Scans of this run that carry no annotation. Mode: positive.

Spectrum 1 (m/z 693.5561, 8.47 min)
mz,intensity
147.105,6
184.073,100
185.078,11
337.271,60
337.710,3
338.274,14
377.268,4
379.281,27
380.284,5

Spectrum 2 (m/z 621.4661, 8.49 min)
mz,intensity
179.110,10
191.179,12
307.115,13
307.229,15
308.157,11
309.122,13
337.236,47
337.271,43
375.224,16
475.993,16
477.986,11
539.999,18
557.963,10
621.465,100

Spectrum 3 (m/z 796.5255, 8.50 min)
mz,intensity
86.101,7
133.088,13
145.130,8
164.009,12
184.073,100
185.077,12
191.133,15
437.193,7
437.297,7
441.201,7
541.349,7
542.494,8
794.506,8
796.516,6

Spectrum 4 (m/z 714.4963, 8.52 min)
mz,intensity
115.081,5
146.981,11
184.074,100
263.240,6
271.158,6
291.222,8
320.862,5
337.262,6
385.157,5
429.257,6
530.477,5
531.446,7
575.502,20
576.506,6

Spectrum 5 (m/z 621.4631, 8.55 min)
mz,intensity
107.054,32
191.108,27
225.171,27
237.111,33
337.240,32
337.269,41
353.948,35
413.977,43
415.977,30
453.203,26
455.970,31
540.002,82
541.012,30
621.465,100

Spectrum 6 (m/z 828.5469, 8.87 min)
mz,intensity
86.100,29
103.078,18
146.984,45
177.112,11
184.073,65
191.128,12
623.478,15
624.505,12
645.478,75
646.488,31
647.484,25
769.477,78
770.478,37
828.546,100

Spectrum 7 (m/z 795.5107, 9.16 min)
mz,intensity
89.065,6
97.027,5
131.088,5
133.088,11
147.107,6
175.098,7
184.075,100
187.139,8
191.134,5
205.144,7
213.108,6
234.087,4
727.572,6
795.500,14

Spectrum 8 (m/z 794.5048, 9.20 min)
mz,intensity
89.063,6
121.104,5
133.090,7
146.982,6
147.111,7
161.121,5
177.115,8
184.075,100
185.078,10
186.077,7
186.129,7
191.125,13
651.537,6
794.494,15

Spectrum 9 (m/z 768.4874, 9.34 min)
mz,intensity
133.094,7
146.982,8
164.009,8
167.984,6
177.111,9
184.076,100
185.079,5
205.148,6
583.462,5
625.521,11
631.492,5
707.492,5
729.479,6
768.491,31

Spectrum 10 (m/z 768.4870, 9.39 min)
mz,intensity
89.064,8
120.966,6
125.001,5
133.090,4
146.983,9
149.136,5
164.006,10
177.113,8
184.075,100
185.078,6
191.128,8
625.516,10
729.486,8
768.487,25

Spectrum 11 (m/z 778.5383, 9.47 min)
mz,intensity
101.065,6
131.075,5
133.090,17
146.985,26
180.113,4
184.074,100
191.134,4
385.267,4
389.301,6
596.473,5
597.481,7
637.557,4
721.469,10
778.545,6

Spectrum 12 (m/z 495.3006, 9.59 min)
mz,intensity
123.044,10
125.103,6
150.062,7
151.077,11
158.963,6
163.076,6
179.104,10
184.080,8
193.086,10
200.148,7
249.155,7
250.070,9
482.356,7
495.301,100

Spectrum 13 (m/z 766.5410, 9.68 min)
mz,intensity
89.064,7
103.081,3
133.090,6
146.984,12
147.103,4
164.011,6
177.116,4
184.074,100
185.078,12
623.491,4
626.509,3
627.533,4
766.548,5

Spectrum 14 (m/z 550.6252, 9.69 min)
mz,intensity
109.104,6
135.127,6
139.077,6
167.178,5
193.076,6
252.271,5
264.273,7
283.257,6
323.139,6
339.171,6
414.293,6
550.625,100

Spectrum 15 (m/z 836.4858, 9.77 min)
mz,intensity
132.106,10
133.094,8
147.104,21
172.108,13
184.075,100
185.080,16
191.128,13
649.511,8
768.501,34
769.490,9
770.502,9
777.571,7
834.538,8
834.589,13

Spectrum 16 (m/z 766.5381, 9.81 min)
mz,intensity
133.090,6
139.117,4
145.123,5
164.008,7
184.075,100
185.075,8
191.127,9
203.168,4
205.147,5
464.314,4
627.540,11
628.532,5
764.504,4
766.541,6

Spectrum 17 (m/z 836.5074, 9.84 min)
mz,intensity
117.096,10
133.090,11
147.106,8
161.116,6
177.113,7
184.076,100
185.075,6
205.145,9
207.995,12
651.555,7
653.614,8
768.482,18
770.500,7
836.503,14

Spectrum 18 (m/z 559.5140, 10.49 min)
mz,intensity
123.043,4
135.010,6
158.967,5
195.107,6
216.926,4
219.061,3
226.953,5
237.113,3
237.132,3
244.988,4
297.113,3
321.158,3
397.219,4
559.514,100

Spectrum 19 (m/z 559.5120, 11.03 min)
mz,intensity
161.018,8
176.064,13
179.104,5
216.922,21
219.018,6
226.949,8
253.078,6
262.160,6
264.160,6
351.135,5
367.200,9
427.234,6
493.234,5
559.510,100

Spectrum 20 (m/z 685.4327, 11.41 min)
mz,intensity
123.041,7
181.083,12
205.113,7
209.091,7
226.950,7
237.106,9
293.171,11
295.148,7
309.138,7
311.143,9
323.137,8
339.147,8
385.169,7
685.434,100

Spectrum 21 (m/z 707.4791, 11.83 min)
mz,intensity
181.087,6
184.077,74
185.082,8
193.089,6
237.110,11
251.130,8
303.228,9
363.175,7
367.175,7
393.190,6
551.342,14
639.499,100
640.504,61
641.497,8

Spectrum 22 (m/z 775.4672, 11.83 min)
mz,intensity
123.048,12
132.991,6
184.075,8
197.109,6
279.122,6
281.180,6
282.976,6
307.129,6
311.010,9
525.255,6
639.500,100
640.505,33
641.497,9
773.488,9

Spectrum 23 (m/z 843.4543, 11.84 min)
mz,intensity
90.985,24
158.965,55
176.069,5
217.123,7
221.121,7
226.955,100
234.204,5
280.122,4
329.157,5
355.177,5
427.056,6
568.941,5
639.497,10
643.895,5

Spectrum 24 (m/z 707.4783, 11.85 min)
mz,intensity
123.045,7
184.075,36
186.080,5
193.086,6
236.134,5
251.118,7
337.160,5
359.328,5
405.179,5
551.331,8
607.384,8
639.499,100
640.502,40
641.509,8

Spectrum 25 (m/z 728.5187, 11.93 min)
mz,intensity
146.987,9
184.076,3
309.178,3
523.476,5
685.340,4
685.438,100
686.369,3
686.438,55
687.453,12

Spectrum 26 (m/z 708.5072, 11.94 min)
mz,intensity
184.076,63
495.266,48
496.268,15
551.334,56
552.334,47
553.339,9
607.392,100
608.398,46
609.394,10
639.496,39
640.504,23
663.453,46
664.461,32
665.467,9

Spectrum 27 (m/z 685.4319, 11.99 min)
mz,intensity
553.337,1
685.436,100

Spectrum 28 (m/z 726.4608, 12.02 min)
mz,intensity
685.434,100
686.437,42
687.441,11

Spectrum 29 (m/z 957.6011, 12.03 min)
mz,intensity
158.967,15
195.107,10
226.953,96
237.116,9
291.121,16
293.141,32
293.172,16
294.948,12
295.113,13
295.152,100
296.149,10
297.134,9
685.444,11
686.439,13

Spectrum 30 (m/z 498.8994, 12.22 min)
mz,intensity
90.981,23
137.063,9
158.969,37
162.051,9
176.068,8
181.085,16
193.124,8
197.079,14
226.952,100
235.129,8
251.126,8
253.105,10
255.117,8
496.256,8

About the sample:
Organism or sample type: Mus musculus
MS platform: maXis 4G
Treatment: taurocholic acid gavage
Material: feces
Extract: methanol-water (7:3)
Dataset: Bile acids gavage experiment
Keywords: bile acids, mice
